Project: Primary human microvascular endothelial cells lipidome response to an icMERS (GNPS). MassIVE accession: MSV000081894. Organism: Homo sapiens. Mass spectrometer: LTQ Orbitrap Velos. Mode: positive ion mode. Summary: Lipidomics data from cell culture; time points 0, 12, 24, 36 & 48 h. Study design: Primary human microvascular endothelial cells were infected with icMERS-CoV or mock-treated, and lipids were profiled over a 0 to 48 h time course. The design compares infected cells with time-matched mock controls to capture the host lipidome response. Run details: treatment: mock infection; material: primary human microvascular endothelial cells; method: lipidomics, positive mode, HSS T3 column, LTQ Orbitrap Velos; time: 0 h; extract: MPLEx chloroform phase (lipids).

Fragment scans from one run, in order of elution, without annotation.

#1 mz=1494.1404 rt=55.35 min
734.6031[951], 735.5765[874], 748.5953[129], 749.6207[119], 760.5917[979], 761.5920[999], 774.6257[151], 775.6285[139], 917.6395[54], 918.6797[56], 943.6730[56], 944.7523[68], 1435.4048[25], 1436.1530[87]

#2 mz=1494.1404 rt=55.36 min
734.6639[934], 735.5995[20], 748.6779[136], 760.6562[999], 761.6510[17], 774.6826[147], 819.8156[13], 845.7688[13], 884.7161[10], 917.7516[53], 943.7748[58], 1435.1267[49]

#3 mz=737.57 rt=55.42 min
124.9992[32], 184.0727[999], 185.0762[350], 186.0770[282], 187.0804[35]

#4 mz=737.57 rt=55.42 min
184.0600[999], 185.0711[390], 186.0598[311], 187.0690[40], 480.4151[12], 498.3581[12]

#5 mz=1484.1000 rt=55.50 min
716.6471[358], 718.6261[999], 730.8458[141], 732.7106[154], 735.8432[184], 737.7582[111], 747.7635[157], 748.7524[301], 749.8044[157], 750.7322[294], 766.7371[753], 768.6310[500], 1118.0729[132], 1425.2194[208]

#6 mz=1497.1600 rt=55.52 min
734.6812[409], 735.6921[999], 736.6885[869], 737.6835[329], 749.7137[135], 750.6890[132], 760.7441[434], 761.7242[971], 762.7261[999], 763.6929[446], 775.7582[137], 776.7205[158], 777.6979[73], 1438.2421[104]

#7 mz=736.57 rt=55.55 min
124.9993[30], 184.0727[999], 185.0762[245], 186.0770[110]

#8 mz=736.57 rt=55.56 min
184.0787[999], 185.0660[270], 186.0574[102]

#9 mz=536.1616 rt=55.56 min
147.0651[165], 149.0443[447], 167.0547[48], 221.0835[140], 223.0629[105], 239.0942[35], 281.0500[999], 299.0606[643], 326.9646[132], 341.0163[154], 344.9752[154], 359.0272[97], 415.0352[491], 503.1053[27]

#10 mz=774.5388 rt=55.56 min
91.0536[75], 93.0692[75], 95.0848[55], 105.0693[65], 107.0850[54], 119.0850[78], 131.0851[66], 133.1008[57], 184.0727[726], 185.0763[129], 198.0883[89], 292.2989[138], 385.2725[999], 390.2751[262]

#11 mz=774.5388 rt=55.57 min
184.0512[54], 185.0786[12], 292.2953[20], 385.2724[306], 390.2799[999], 508.3694[16], 633.5486[47], 756.5808[135]

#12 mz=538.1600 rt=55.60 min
147.0649[267], 149.0442[785], 151.0408[201], 221.0836[166], 281.0500[897], 282.0502[417], 283.0472[999], 299.0603[553], 300.0605[281], 301.0577[686], 328.9622[170], 343.0136[217], 346.9729[227], 417.0332[943]

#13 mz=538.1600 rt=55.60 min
281.1185[67], 282.0521[35], 283.0559[89], 299.0647[14], 301.0595[14], 505.1119[359], 519.5223[15], 521.1304[999], 521.7852[33]

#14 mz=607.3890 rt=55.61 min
95.0848[14], 383.1393[21], 439.2010[233], 495.2633[999], 551.3262[276], 607.3887[24]

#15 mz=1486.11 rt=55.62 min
602.7825[16], 718.5315[779], 719.4301[29], 720.5595[23], 732.6606[141], 734.6047[17], 768.6487[999], 782.6873[121], 794.7513[42], 803.7144[17], 901.7200[93], 951.7327[79], 1126.6406[16], 1427.1902[53]

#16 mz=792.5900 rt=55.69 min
184.0848[290], 526.3748[28], 605.6399[22], 606.6587[33], 607.6356[163], 651.6078[999], 652.2523[21], 732.6304[26], 733.6306[11], 734.6445[54]

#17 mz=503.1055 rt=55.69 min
147.0649[392], 149.0441[999], 167.0546[116], 221.0834[244], 233.1164[21], 239.0941[80], 264.2684[21], 281.0498[939], 299.0604[587], 326.9641[313], 341.0163[267], 344.9750[370], 359.0267[145], 415.0348[411]

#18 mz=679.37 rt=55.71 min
153.1847[14], 184.1327[16], 305.3405[157], 322.0211[389], 323.2827[895], 567.3607[15], 622.7502[12], 623.4404[168], 660.2191[32], 662.2263[999], 662.9666[18]

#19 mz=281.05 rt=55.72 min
138.0815[42], 149.1921[41], 150.0459[156], 151.0598[222], 187.1423[35], 197.1725[38], 205.1826[67], 206.1794[449], 207.1768[999], 225.1197[61], 245.1976[71], 263.3020[470], 264.8859[52], 267.0749[37]

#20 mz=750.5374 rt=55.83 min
266.3288[37], 292.3528[13], 361.3351[201], 362.3411[24], 364.3195[999], 365.3412[20], 366.3109[12], 387.3314[478], 390.2844[875], 390.9425[24], 484.3920[12], 510.3217[20], 609.5964[323], 732.6209[286]

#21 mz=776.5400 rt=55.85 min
184.0864[16], 198.1193[16], 293.3527[18], 385.3520[184], 386.2631[323], 387.2528[199], 390.2840[685], 391.2785[999], 392.2780[516], 509.3476[20], 510.3170[20], 591.5388[212], 635.5042[627], 758.5629[300]

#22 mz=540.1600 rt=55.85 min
147.0650[201], 149.0442[622], 151.0409[426], 281.0501[285], 282.0504[287], 283.0471[999], 284.0482[347], 285.0441[388], 301.0576[636], 302.0583[229], 303.0546[230], 346.9722[203], 348.9707[220], 419.0315[212]

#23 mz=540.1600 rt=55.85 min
281.1128[18], 282.0853[21], 283.0436[94], 284.0910[25], 285.0609[41], 301.1223[18], 303.0780[10], 506.2832[29], 507.0984[337], 521.5590[22], 523.0896[999], 524.0193[12]

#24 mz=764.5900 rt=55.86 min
124.9991[35], 127.0034[14], 184.0726[999], 185.0761[428], 186.0769[467], 187.0804[101], 188.0815[15]

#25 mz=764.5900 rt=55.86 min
184.0660[999], 185.0549[562], 186.0341[681], 187.0543[203], 188.1421[45], 579.5843[26], 581.6271[13], 609.6827[13], 623.6843[39], 720.9309[14], 721.5884[20], 746.6715[11]

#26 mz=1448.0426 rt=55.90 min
361.2891[116], 362.3647[38], 364.2665[342], 365.2676[80], 484.3123[21], 583.5516[101], 584.6166[92], 706.5776[42], 707.6007[41], 724.5850[999], 725.6139[836], 946.8160[141], 947.8613[248], 1308.2122[12]

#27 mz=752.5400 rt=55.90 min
361.2979[145], 362.2816[239], 363.2896[170], 364.2738[666], 365.2645[859], 366.2583[392], 387.2748[203], 388.3058[380], 389.3113[290], 390.3165[740], 391.3033[999], 392.2880[556], 611.5333[484], 734.5386[566]

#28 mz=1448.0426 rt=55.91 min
361.2625[81], 364.2748[217], 484.3130[20], 583.5565[101], 706.5871[42], 724.5895[999], 946.8062[220]

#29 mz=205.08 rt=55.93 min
117.8425[390], 122.0139[429], 192.9778[776], 194.9954[999], 195.2324[503]

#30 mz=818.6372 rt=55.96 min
184.0733[911], 506.4056[27], 552.3699[79], 631.8547[37], 632.7635[37], 633.7161[491], 635.8336[16], 677.6349[999], 758.7395[49], 759.6342[190], 760.7014[404], 800.4515[13], 801.7111[11], 804.2426[12]

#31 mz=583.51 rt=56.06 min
135.1491[69], 203.1471[85], 269.2767[170], 277.2072[62], 279.2698[999], 285.2075[127], 287.2429[60], 369.3977[68], 491.4830[207], 509.5182[107], 527.3801[785], 547.5754[55], 565.5204[422], 566.5408[72]

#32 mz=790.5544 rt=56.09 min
124.9992[26], 127.0034[13], 184.0725[999], 185.0762[383], 186.0769[373], 187.0801[83], 279.2379[12], 357.6718[11], 397.7695[11], 397.8686[11], 524.1515[15], 605.5510[53], 731.4866[20], 733.8108[14]

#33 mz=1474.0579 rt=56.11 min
364.2513[400], 584.7327[411], 609.5985[192], 707.7823[249], 724.6827[124], 725.8028[307], 732.7410[212], 745.6036[126], 750.6482[999], 751.6819[882], 768.8945[188], 769.6567[467], 947.9237[202], 1429.0585[165]

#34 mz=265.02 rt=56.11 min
248.9872[61], 249.9869[8], 265.0189[999]

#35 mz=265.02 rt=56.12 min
95.0890[70], 125.0846[44], 149.1452[122], 153.0812[26], 165.1178[25], 179.2093[22], 181.1323[23], 183.1698[49], 195.1735[37], 205.2158[84], 206.9438[35], 219.1862[32], 247.1555[999], 247.8495[23]

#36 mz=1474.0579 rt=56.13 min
361.3021[274], 364.2986[217], 390.3083[193], 484.2663[176], 583.7419[157], 706.7798[238], 724.6979[441], 750.7446[999], 768.6750[203], 783.4355[177], 800.6521[164], 897.1633[144], 973.0496[501], 1384.5002[168]

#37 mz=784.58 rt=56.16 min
184.0641[646], 185.0375[14], 599.5920[26], 600.5917[150], 601.5832[60], 723.7921[130], 724.6208[999], 725.5732[434], 766.7380[13]

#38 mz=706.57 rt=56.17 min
124.9994[13], 184.0727[999], 266.2834[293]

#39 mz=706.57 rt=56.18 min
184.0878[999], 266.3050[511], 268.3173[31], 420.2849[34], 551.5679[19], 650.5167[16], 663.5358[16], 689.7209[16], 706.5750[707]

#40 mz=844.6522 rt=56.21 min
184.0861[147], 657.7166[51], 659.6024[999], 703.5665[88], 784.7529[28], 785.5754[58], 786.5853[253], 826.6437[47]

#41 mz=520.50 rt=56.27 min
252.2681[111], 256.2630[23], 264.2676[999], 282.2784[198], 490.4970[19], 502.4973[36], 520.5051[74]

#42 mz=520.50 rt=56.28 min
247.2808[14], 256.2997[41], 264.3041[999], 282.2853[84], 490.5001[138], 502.4802[845], 503.1735[16], 504.0485[15]

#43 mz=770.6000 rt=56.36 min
184.0044[999], 185.0179[57], 186.0829[13], 587.6339[11], 627.5854[67], 628.5806[103], 629.5470[686], 711.4861[55]

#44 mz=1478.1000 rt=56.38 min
692.5856[122], 718.0421[68], 718.6873[999], 732.7015[102], 734.8210[35], 744.7629[50], 760.6686[702], 774.7024[151], 786.7130[94], 884.7295[21], 901.7971[29], 943.7325[84], 969.9816[26], 1419.2617[44]

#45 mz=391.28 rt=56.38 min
95.0846[14], 109.1006[11], 292.2991[121], 293.3019[999], 391.2784[833]

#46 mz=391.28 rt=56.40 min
149.0488[872], 167.0803[171], 261.1946[99], 279.1860[839], 293.3643[999], 373.4142[138]

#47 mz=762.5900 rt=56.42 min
184.0475[999], 185.0509[302], 186.0287[107], 378.3053[62], 385.3022[16], 744.6640[10]

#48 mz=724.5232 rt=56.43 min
266.2706[22], 361.3100[309], 364.2709[999], 484.3787[16], 583.5292[29], 706.5717[152]

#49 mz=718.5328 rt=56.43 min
95.0849[257], 97.1005[96], 109.1007[180], 121.1006[94], 123.1164[91], 135.1163[85], 149.1320[54], 184.0727[999], 239.2361[72], 265.2515[104], 282.2782[64], 308.2935[77], 313.2729[61], 577.5166[672]

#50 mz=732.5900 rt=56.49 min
184.0501[999], 266.2698[97], 292.3214[166], 446.3526[10], 577.5473[41], 591.6503[23], 714.7408[11], 732.5877[417]

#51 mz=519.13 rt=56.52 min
221.1628[12], 281.0641[522], 297.0610[12], 299.0421[119], 415.1687[18], 461.5379[50], 483.5437[11], 500.5561[21], 501.6086[77], 503.1196[999]

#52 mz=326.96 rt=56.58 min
311.9402[10], 326.9641[999]

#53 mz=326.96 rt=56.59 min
111.1051[55], 113.0725[92], 175.1398[154], 205.1801[108], 251.0529[999], 267.2602[177], 285.2321[84], 308.2768[108], 309.2490[247]

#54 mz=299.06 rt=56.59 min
99.1362[902], 106.9172[999], 120.9850[925]

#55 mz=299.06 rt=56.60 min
115.1065[180], 121.1129[222], 143.1253[199], 171.1076[90], 199.1403[501], 239.2594[473], 253.2097[179], 255.3161[255], 256.1482[129], 263.2382[261], 271.3066[241], 281.2828[999], 282.3452[163]

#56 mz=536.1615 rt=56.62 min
147.0651[165], 149.0443[426], 167.0547[50], 221.0836[132], 223.0629[102], 225.0421[31], 239.0945[34], 281.0501[999], 299.0607[611], 326.9647[128], 341.0166[149], 344.9753[135], 359.0274[99], 415.0354[470]

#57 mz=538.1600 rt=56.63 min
147.0647[217], 149.0441[561], 151.0408[176], 221.0832[150], 281.0499[835], 282.0501[373], 283.0471[954], 299.0602[490], 300.0608[259], 301.0578[603], 343.0131[160], 346.9716[153], 417.0330[999], 505.1042[169]

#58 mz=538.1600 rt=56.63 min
281.0294[71], 282.0409[34], 283.0330[100], 299.0231[19], 301.1213[12], 504.4711[36], 505.1151[305], 521.0992[999], 521.7811[27]

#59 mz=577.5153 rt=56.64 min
95.0848[343], 97.1005[145], 109.1006[260], 111.1162[77], 121.1005[126], 123.1162[147], 135.1163[134], 137.1318[70], 149.1318[72], 151.1475[48], 239.2360[103], 247.2411[68], 265.2514[161], 577.5161[999]

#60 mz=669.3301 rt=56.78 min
151.1732[17], 277.3164[112], 295.2896[807], 295.9482[42], 340.0280[279], 650.4948[67], 651.6892[221], 652.3513[999]

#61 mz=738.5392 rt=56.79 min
91.0536[441], 93.0692[360], 95.0848[384], 105.0693[364], 107.0849[260], 119.0850[468], 121.1005[270], 129.0541[292], 131.0850[229], 133.1007[329], 203.1787[243], 280.2986[999], 361.2720[416], 378.2754[379]

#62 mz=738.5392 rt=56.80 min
269.2034[10], 280.3405[18], 349.4137[11], 350.3021[68], 361.3223[263], 364.3187[21], 376.4022[11], 378.2852[999], 378.8978[23], 389.3247[33], 390.3011[41], 597.6632[27], 720.6303[173]

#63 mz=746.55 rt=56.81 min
95.0849[20], 109.1006[15], 124.9993[15], 184.0727[889], 185.0761[80], 186.0770[18], 265.2514[46], 266.2548[44], 267.2580[18], 309.2973[16], 340.2919[18], 603.5323[73], 604.5360[122], 605.5389[999]

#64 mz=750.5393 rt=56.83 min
91.0536[102], 93.0692[111], 95.0848[113], 119.0850[135], 133.1006[116], 184.0727[999], 185.0763[201], 203.1787[132], 266.2833[113], 292.2986[135], 361.2722[706], 364.2596[186], 387.2877[855], 390.2751[268]

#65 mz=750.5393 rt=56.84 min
184.0717[87], 185.1134[19], 266.3118[22], 292.3316[13], 359.2801[21], 361.3227[240], 364.2971[612], 387.3348[248], 390.3077[999], 392.3231[105], 609.6230[67], 626.6901[13], 732.6134[257]

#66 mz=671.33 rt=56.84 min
193.1975[13], 279.3019[11], 295.3003[358], 296.2945[160], 340.0941[63], 341.0910[46], 342.0600[110], 630.1102[14], 651.2419[12], 652.2513[38], 654.1985[999], 654.8536[23]

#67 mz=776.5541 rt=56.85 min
91.0535[47], 93.0691[54], 95.0848[58], 107.0850[44], 119.0849[45], 121.1005[46], 131.0849[40], 133.1007[42], 184.0725[659], 185.0760[129], 186.0768[40], 292.2986[97], 387.2874[999], 390.2749[191]

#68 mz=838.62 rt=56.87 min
184.0486[999], 185.0653[256], 186.0547[88], 526.4985[13], 653.6135[987], 740.7777[23]

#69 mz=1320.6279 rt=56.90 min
611.5512[454], 629.7527[667], 700.6351[259], 793.7849[270], 796.8295[294], 810.6406[902], 811.6512[543], 833.2466[208], 955.8052[999], 1028.7153[214], 1115.7640[267], 1116.7958[368], 1117.8397[982], 1174.8008[216]

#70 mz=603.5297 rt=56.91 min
93.0693[82], 95.0849[369], 97.1006[222], 107.0851[77], 109.1007[267], 111.1163[123], 121.1007[269], 123.1164[122], 135.1164[283], 149.1320[146], 163.1475[71], 247.2413[149], 265.2516[392], 603.5325[999]

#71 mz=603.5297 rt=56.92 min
135.1366[77], 137.1335[25], 149.1340[68], 151.1458[40], 163.1755[46], 165.1540[33], 177.2216[23], 247.2512[204], 265.2777[999], 321.3212[271], 529.5708[199], 547.5781[39], 584.6825[22], 585.6426[112]

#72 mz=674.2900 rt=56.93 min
296.3438[150], 298.3645[116], 309.2796[115], 311.3582[279], 364.2912[999], 392.4615[278], 616.6363[77], 617.5258[82], 627.7463[84], 638.8729[87], 639.8533[91], 655.9102[489], 656.7372[772], 657.5223[703]

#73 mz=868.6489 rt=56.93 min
110.1194[40], 147.9484[42], 184.0725[999], 267.9345[37], 298.1517[40], 307.2607[143], 309.2784[122], 419.9034[41], 465.5272[38], 475.0421[38], 489.8881[38], 504.3402[55], 683.5941[356], 696.0565[37]

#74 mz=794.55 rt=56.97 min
184.1344[147], 651.7289[24], 652.9042[175], 653.6854[999]

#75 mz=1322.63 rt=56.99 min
612.6740[173], 615.3896[166], 696.4923[165], 770.6198[195], 774.4875[142], 786.8776[252], 810.6219[238], 811.6307[153], 812.7272[999], 813.6671[189], 1262.6250[155], 1304.2133[180], 1305.0355[158], 1306.1051[188]

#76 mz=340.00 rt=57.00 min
91.0079[89], 95.0849[23], 104.0157[23], 105.0237[69], 107.0533[29], 121.0185[37], 130.9908[999], 196.9822[91], 218.9841[58], 230.0196[74], 248.0108[27], 263.0106[26], 276.0416[528], 340.0033[318]

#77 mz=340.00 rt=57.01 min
104.0283[86], 131.0857[105], 150.1084[45], 151.1360[69], 165.1780[61], 218.9987[166], 241.8258[44], 247.1722[71], 262.9525[279], 265.3098[142], 266.2494[83], 276.0248[999], 322.3728[347], 323.3556[42]

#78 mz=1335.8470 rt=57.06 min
628.7327[375], 766.4349[103], 786.7646[101], 790.7670[145], 812.7805[120], 952.9177[469], 968.9515[134], 970.7682[226], 995.6717[322], 1051.1121[152], 1114.9586[500], 1132.2101[211], 1132.9375[443], 1317.8428[999]

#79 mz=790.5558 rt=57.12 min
120.9654[62], 124.9995[30], 164.0077[108], 184.0724[999], 185.0761[366], 186.0768[336], 187.0805[74], 341.3055[36], 605.5480[54], 627.5309[84], 649.5139[333], 649.9927[13], 731.5081[15], 747.4865[42]

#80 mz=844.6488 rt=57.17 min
95.0847[37], 124.9988[31], 184.0726[999], 226.1557[17], 281.2463[836], 296.7468[13], 309.2773[807], 329.2660[14], 380.1035[14], 514.0281[15], 659.5923[154], 659.8786[13], 780.4094[14]

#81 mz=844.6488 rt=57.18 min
184.0599[42], 281.3423[165], 309.3014[205], 657.7333[24], 658.9654[71], 659.6877[999], 660.4272[23], 703.7234[163], 785.7309[24], 786.7305[249], 826.7923[21]

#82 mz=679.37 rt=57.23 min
184.1248[11], 305.3207[141], 322.0362[916], 323.3578[629], 567.4219[50], 621.3507[13], 622.5663[25], 623.5038[213], 660.8226[60], 661.6979[267], 662.4549[999]

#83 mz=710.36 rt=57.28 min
184.0732[115], 185.0750[61], 199.1325[78], 210.7907[65], 228.0235[57], 266.2827[999], 267.2864[855], 283.2615[552], 297.2787[310], 311.2917[99], 315.1860[61], 425.1356[58], 447.8067[57], 495.0384[66]

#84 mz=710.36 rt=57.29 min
184.1425[157], 199.1255[149], 266.3290[709], 267.3154[530], 283.2800[610], 523.4979[275], 598.5333[152], 653.3546[558], 654.5814[824], 667.6320[142], 675.7355[196], 691.6829[329], 692.7551[999], 693.6388[337]

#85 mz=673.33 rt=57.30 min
277.3451[15], 296.2974[194], 297.3111[262], 342.1029[83], 343.0891[57], 344.1434[26], 512.2512[21], 613.8073[15], 617.4290[28], 637.7161[38], 638.7897[15], 654.7510[89], 656.1737[999], 656.9870[28]

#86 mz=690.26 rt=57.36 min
95.0850[49], 109.1001[52], 121.1007[37], 125.0014[31], 184.0725[999], 227.1986[75], 231.1739[47], 255.2318[85], 283.2619[133], 577.3425[113], 578.3437[178], 633.4007[71], 634.4147[105], 669.7666[32]

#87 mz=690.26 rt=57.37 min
184.0752[257], 283.3189[153], 304.1177[84], 366.3350[85], 377.3428[103], 405.3303[91], 433.4437[114], 549.6220[999], 568.4183[81], 633.4509[657], 634.4829[653], 671.7421[318], 672.7156[389], 673.6568[105]

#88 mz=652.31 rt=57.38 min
277.2833[13], 283.2611[999], 295.2623[41], 297.3448[45], 339.8946[16], 341.3127[29], 342.3211[10], 508.6606[23], 509.3982[103], 594.7742[19], 596.4812[21], 633.8100[29], 634.7394[198], 635.6526[133]

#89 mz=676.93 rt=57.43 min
184.1214[130], 364.2934[655], 365.2275[104], 369.4328[114], 392.4737[99], 535.6727[71], 537.2789[79], 565.4059[116], 578.5518[102], 620.4962[101], 621.4262[999], 658.6982[745], 659.6705[333], 660.4924[143]

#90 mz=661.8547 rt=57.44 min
109.1007[50], 123.1152[49], 131.0544[43], 184.0687[47], 250.8834[37], 311.1730[44], 317.9728[36], 437.1855[72], 493.2480[667], 494.2527[134], 549.3101[999], 550.3116[274], 605.3754[232], 606.3765[116]

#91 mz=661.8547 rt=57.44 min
283.2927[13], 377.4518[14], 391.4197[10], 549.3071[125], 550.4465[47], 601.6512[19], 603.7708[12], 605.4110[999], 606.3973[445], 607.3810[13], 619.6146[11], 625.9487[24], 643.6545[164], 644.6974[78]
